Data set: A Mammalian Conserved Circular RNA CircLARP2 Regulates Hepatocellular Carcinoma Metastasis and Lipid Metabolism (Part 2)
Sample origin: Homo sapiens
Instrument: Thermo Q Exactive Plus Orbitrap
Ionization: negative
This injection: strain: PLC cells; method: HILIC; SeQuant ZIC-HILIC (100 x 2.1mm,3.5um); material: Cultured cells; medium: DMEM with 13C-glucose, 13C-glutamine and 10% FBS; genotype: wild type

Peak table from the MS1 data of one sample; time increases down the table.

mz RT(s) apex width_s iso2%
329.900 826 2.3e5 2 -
309.174 826 2.2e5 3 -
722.770 826 2.2e5 2 -
674.751 826 2.2e5 2 -
596.832 826 2.1e5 2 -
341.856 826 2.0e5 2 -
163.913 826 2.0e5 4 -
656.780 826 1.9e5 3 -
702.801 826 1.9e5 2 -
314.861 826 1.8e5 2 -
293.179 826 1.7e5 3 -
208.870 826 3.5e5 2 -
736.750 826 3.2e5 2 -
724.795 826 2.4e5 4 -
804.739 826 1.8e5 2 -
436.866 827 1.0e6 2 82
232.891 827 9.7e5 3 -
486.882 827 9.0e5 2 19
656.807 827 7.1e5 4 49
554.869 827 5.4e5 2 -
474.809 827 4.1e5 3 -
574.839 827 3.7e5 3 -
670.758 827 3.6e5 2 -
318.847 827 3.6e5 3 -
327.877 827 3.5e5 3 -
147.921 827 3.5e5 3 -
526.821 827 3.2e5 2 -
738.746 827 2.8e5 3 -
138.890 827 2.7e5 3 -
329.873 827 2.6e5 2 -
672.755 827 2.4e5 2 -
332.826 827 2.1e5 4 -
474.835 827 2.0e5 2 -
604.768 827 1.8e5 2 -
236.885 827 1.8e5 3 -
246.936 827 1.7e5 5 -
146.997 827 1.1e6 3 -
203.060 827 8.3e5 3 -
506.851 827 7.4e5 3 -
130.966 827 7.2e5 3 -
280.892 827 7.1e5 2 -
189.932 827 6.9e5 4 -
456.837 827 6.5e5 2 -
278.876 827 6.1e5 3 -
524.825 827 5.7e5 2 -
175.951 827 5.1e5 3 -
602.771 827 5.1e5 2 -
576.864 827 4.9e5 6 -
600.776 827 4.8e5 2 -
279.894 827 4.7e5 2 -
149.937 827 4.5e5 3 -
316.850 827 4.3e5 4 -
548.853 827 4.2e5 2 -
234.887 827 4.2e5 2 -
303.912 827 3.8e5 3 -
616.840 827 3.7e5 2 -
314.853 827 3.7e5 6 -
654.783 827 3.7e5 2 -
586.796 827 3.6e5 2 -
636.810 827 3.1e5 2 -
330.831 827 2.8e5 3 -
456.862 827 2.8e5 7 -
296.881 827 2.6e5 6 -
337.862 827 2.5e5 4 -
391.872 827 2.4e5 2 -
127.873 827 2.2e5 8 -
183.898 827 2.0e5 4 -
467.820 827 1.9e5 2 -
604.794 827 1.9e5 4 -
536.806 827 1.8e5 3 -
684.827 827 1.8e5 2 -
704.797 827 1.7e5 2 -
800.717 827 1.7e5 1 -
129.879 827 1.7e5 3 -
568.822 827 4.2e5 2 -
132.982 827 4.0e5 4 -
179.903 827 3.8e5 3 -
313.855 827 3.2e5 2 -
786.767 827 3.0e5 3 48
712.761 827 3.0e5 2 -
694.788 827 3.0e5 2 -
866.709 827 2.0e5 2 -
101.952 827 1.9e5 4 -
638.834 827 9.9e5 3 -
700.805 827 8.9e5 2 -
718.778 827 8.7e5 3 47
668.763 827 5.1e5 3 -
135.913 827 4.0e5 3 -
780.749 827 3.9e5 2 60
762.776 827 3.7e5 2 -
768.793 827 3.7e5 3 -
449.847 827 3.6e5 2 -
586.821 827 3.2e5 3 -
187.889 827 2.3e5 8 -
518.833 827 2.0e5 3 -
137.910 827 1.8e5 3 -
510.803 827 1.8e5 4 -
312.903 827 1.8e5 3 -
164.969 827 1.7e5 3 -
535.807 827 1.7e5 3 -
620.744 827 1.7e5 2 -
848.736 828 2.7e5 2 -
125.884 828 2.5e5 4 -
387.877 828 2.0e5 4 -
309.861 828 2.0e5 3 -
184.889 828 1.9e5 9 -
517.834 828 1.8e5 3 -
257.919 828 1.7e5 8 -
294.885 828 7.2e5 5 -
312.857 828 6.4e5 7 -
218.982 828 3.0e5 5 -
706.822 828 2.5e5 4 -
321.904 828 4.1e5 6 -
904.615 829 7.1e5 5 -
644.851 829 1.9e5 6 -
150.948 829 1.9e5 10 -
524.850 829 1.9e5 7 -
860.530 829 2.5e5 5 -
906.623 829 2.4e5 6 -
446.906 830 5.0e5 5 -
880.615 830 1.7e5 6 -
464.879 830 1.7e5 6 -
864.561 830 6.7e5 5 -
166.994 830 3.9e5 3 -
861.552 830 3.4e5 4 -
883.535 830 3.3e5 5 -
230.956 830 2.5e5 4 -
136.872 830 2.3e5 3 -
601.327 830 2.2e5 6 -
154.974 830 2.1e5 3 -
838.545 830 1.9e5 4 -
850.585 830 1.9e5 6 -
872.576 830 1.9e5 6 -
615.374 830 1.9e5 4 -
874.593 830 1.7e5 6 -
835.534 830 1.7e5 6 -
152.978 831 6.2e5 4 -
248.960 831 7.9e5 9 -
136.894 831 4.9e5 6 -
316.948 831 4.0e5 8 -
788.547 831 3.1e5 5 42
514.893 831 2.3e5 5 -
863.557 831 2.1e5 5 -
616.377 831 1.9e5 6 -
611.361 831 1.8e5 5 -
300.902 831 3.4e5 5 -
170.833 832 3.8e5 4 -
599.321 832 3.8e5 6 -
602.331 832 3.3e5 6 -
760.514 832 3.0e5 5 -
604.337 832 2.0e5 8 -
613.367 832 1.8e5 5 -
128.878 832 4.0e5 4 -
299.919 832 2.1e5 8 -
318.875 832 2.1e5 5 -
266.032 832 1.8e5 4 -
118.927 832 1.7e5 4 -
791.555 832 1.7e5 6 -
166.924 832 6.1e5 8 -
129.976 832 5.7e5 4 -
126.881 832 5.5e5 4 -
232.915 832 4.2e5 5 -
368.889 832 3.2e5 4 -
394.891 832 3.0e5 12 -
386.862 832 2.4e5 4 -
238.932 832 2.1e5 4 -
181.917 832 2.1e5 3 -
234.912 832 2.0e5 7 -
209.919 832 2.0e5 4 -
160.842 832 1.1e6 2 -
162.839 832 1.1e6 3 -
231.932 832 8.9e5 18 -
221.842 832 4.1e5 3 -
119.947 832 3.2e5 3 -
164.836 832 2.8e5 3 -
170.871 832 2.5e5 4 -
522.284 832 2.4e5 8 -
168.836 832 2.2e5 4 -
614.371 832 2.1e5 5 -
187.861 832 2.1e5 2 -
310.857 832 2.1e5 4 -
233.861 832 2.0e5 2 -
102.957 833 3.6e5 4 -
259.934 833 3.1e5 5 -
257.819 833 2.4e5 2 -
139.007 833 1.7e5 4 -
155.874 833 6.6e5 3 -
157.872 833 3.2e5 4 -
255.822 833 2.2e5 2 -
169.834 833 1.0e6 6 -
167.837 833 8.9e5 6 -
119.907 833 5.6e5 7 -
215.922 833 4.9e5 3 -
171.832 833 4.7e5 7 -
163.897 833 1.8e5 7 -
185.911 833 3.7e5 3 -
206.824 833 2.4e5 10 -
243.953 833 2.1e5 4 -
118.927 834 5.3e5 2 -
160.935 834 3.2e5 8 -
242.976 834 2.5e5 7 -
268.868 834 3.7e5 4 -
270.862 834 3.3e5 2 -
257.857 834 1.9e5 3 -
396.877 834 1.9e5 4 -
300.851 834 1.8e5 2 -
216.854 834 9.0e5 3 11
222.841 834 9.0e5 2 -
136.892 834 8.8e5 6 -
201.859 834 8.1e5 2 -
284.878 834 7.1e5 2 -
260.902 834 6.4e5 4 -
312.909 834 4.8e5 2 -
230.869 834 4.7e5 2 -
183.856 834 4.6e5 3 -
198.932 834 4.5e5 3 -
228.010 834 4.5e5 3 -
258.901 834 4.1e5 2 -
225.798 834 3.6e5 3 -
221.025 834 3.1e5 8 -
328.890 834 3.0e5 4 -
150.889 834 2.8e5 5 -
214.874 834 2.4e5 3 -
227.796 834 2.2e5 3 -
223.841 834 2.1e5 3 -
213.819 834 2.1e5 4 -
248.902 834 2.1e5 3 -
121.904 834 2.0e5 6 -
132.923 834 1.9e5 4 -
101.924 834 1.8e5 6 -
198.832 834 7.7e5 3 -
100.926 834 6.1e5 6 -
200.852 834 4.9e5 2 -
198.864 834 4.3e5 2 -
135.895 834 3.9e5 5 -
202.857 834 2.3e5 2 -
197.856 834 2.3e5 2 -
174.864 834 2.3e5 3 -
228.842 834 2.2e5 3 -
263.772 834 1.8e5 2 -
299.776 834 1.7e5 1 -
230.840 834 1.7e5 2 -
232.897 834 1.7e5 3 -
179.038 835 8.2e5 6 -
129.936 835 6.2e5 9 -
246.886 835 3.3e5 4 -
525.293 835 2.1e5 7 -
245.067 835 1.0e6 3 -
187.942 835 6.0e5 30 -
232.059 835 2.6e5 2 -
145.924 835 2.3e5 7 -
173.926 835 3.4e5 10 -
137.999 835 7.0e5 4 -
164.998 835 5.7e5 7 -
298.988 835 4.4e5 4 -
326.903 835 3.1e5 12 -
182.955 835 2.4e5 7 -
154.924 835 1.8e5 6 -
224.062 836 1.2e6 3 -
232.764 836 6.5e5 5 -
234.761 836 5.0e5 5 -
118.900 836 4.0e5 5 -
138.860 836 3.4e5 8 -
277.006 836 3.2e5 4 -
245.569 836 2.1e5 3 -
333.898 836 1.9e5 5 -
256.955 836 5.1e5 7 -
108.935 836 3.3e5 7 -
210.950 836 2.9e5 8 -
230.766 837 3.5e5 5 -
106.993 837 2.3e5 12 -
258.916 837 3.4e5 14 -
152.925 837 3.4e5 6 -
239.085 837 2.3e5 3 -
110.934 837 1.9e5 6 -
228.960 837 5.6e5 8 -
100.905 838 1.9e5 8 -
320.886 839 7.3e5 19 -
134.988 839 5.5e5 14 -
427.858 839 2.3e5 8 -
191.860 839 3.4e5 9 -
388.874 839 2.2e5 14 -
142.983 839 1.7e5 9 -
207.967 840 2.5e5 9 -
297.901 840 2.2e5 7 -
365.885 840 2.7e5 19 -
131.951 840 1.9e5 11 -
193.857 841 3.2e5 7 -
201.889 841 1.1e6 13 -
229.920 841 8.7e5 15 -
128.967 841 6.0e5 12 -
443.831 841 3.4e5 10 -
359.871 841 3.1e5 10 -
505.801 841 2.2e5 11 -
531.756 841 1.9e5 10 -
203.886 841 7.3e5 12 -
241.946 841 5.5e5 12 -
235.999 841 4.0e5 8 -
488.829 841 2.7e5 11 -
193.952 842 6.0e5 10 -
213.915 842 5.9e5 13 -
221.983 842 5.5e5 12 -
212.988 842 2.8e5 14 -
156.998 842 2.2e5 11 -
377.844 842 1.9e5 12 -
123.878 842 5.4e5 33 -
149.962 842 2.3e5 12 -
177.957 843 1.1e6 14 -
247.983 843 3.7e5 15 -
434.893 843 2.7e5 12 -
311.852 843 2.5e5 19 -
291.884 843 6.7e5 14 -
338.874 843 1.0e6 14 -
306.859 843 1.9e5 13 -
346.840 843 1.7e5 17 -
420.841 843 6.7e5 21 -
231.918 843 5.2e5 14 -
167.928 843 4.8e5 12 -
406.862 843 3.8e5 11 -
219.951 843 3.7e5 13 -
157.899 843 3.3e5 11 -
169.925 843 1.7e5 12 -
205.988 844 4.2e5 15 -
276.989 844 2.8e5 19 -
237.924 844 1.7e5 15 -
375.843 844 4.5e5 32 -
184.957 844 3.1e5 15 -
187.929 844 2.3e5 39 -
352.926 844 2.2e5 7 -
204.980 844 1.8e5 8 -
122.894 844 7.1e5 22 -
366.906 844 6.7e5 12 -
309.856 844 5.9e5 20 -
143.935 844 4.4e5 27 -
143.939 844 2.9e5 48 -
482.812 844 1.8e5 17 -
123.902 845 8.7e5 19 -
143.884 845 3.1e5 31 -
124.891 845 2.2e5 18 -
463.768 845 3.0e5 12 -
437.814 845 2.6e5 16 -
424.818 845 2.3e5 14 -
492.771 845 2.5e5 27 -
137.899 846 8.9e5 12 -
217.861 846 2.3e5 51 -
103.920 846 7.9e5 32 -
295.905 846 2.2e5 24 -
187.873 846 1.2e6 35 -
395.781 847 3.5e5 18 -
208.935 847 1.9e5 32 -
227.894 847 1.1e6 34 -
121.029 848 4.7e5 43 -
219.863 848 4.2e5 37 -
199.899 848 6.5e5 31 -
163.941 848 5.1e5 38 -
161.926 848 3.9e5 25 -
353.856 848 2.1e5 24 -
145.881 848 2.1e5 24 -
173.871 848 1.7e5 22 -
278.853 849 8.1e5 28 -
101.941 849 4.0e5 27 -
332.796 849 1.7e5 20 -
268.824 849 1.9e5 22 -
129.867 849 8.9e5 33 -
383.851 849 1.8e5 23 -
236.930 850 3.4e5 33 -
500.785 850 2.1e5 22 -
189.870 850 7.6e5 38 -
285.909 850 2.3e5 38 -
133.907 850 2.0e5 20 -
114.951 850 7.0e5 30 -
378.779 850 2.0e5 18 -
233.931 850 5.0e5 43 -
142.946 850 2.7e5 12 -
181.839 850 2.3e5 7 -
312.739 850 2.0e5 6 -
146.931 850 1.7e5 23 -
342.825 851 4.1e5 34 -
179.936 851 1.1e6 40 -
203.844 851 3.4e5 16 -
205.936 852 3.8e5 40 -
135.946 852 1.8e5 24 -
169.907 852 2.1e5 24 -
324.859 852 2.2e5 25 -
350.858 853 3.1e5 25 -
117.936 853 2.8e5 21 -
157.863 853 2.6e5 29 -
142.946 853 2.6e5 9 -
424.784 853 2.4e5 54 -
261.851 853 4.9e5 25 -
153.912 853 1.9e5 30 -
118.030 854 9.8e5 58 -
304.856 854 1.8e5 25 -
223.902 854 2.0e5 26 -
498.784 855 4.2e5 52 -
356.831 855 3.8e5 32 -
177.845 856 7.8e5 38 -
315.864 856 2.5e5 39 -
314.736 856 2.2e5 24 -
157.942 856 1.9e5 45 -
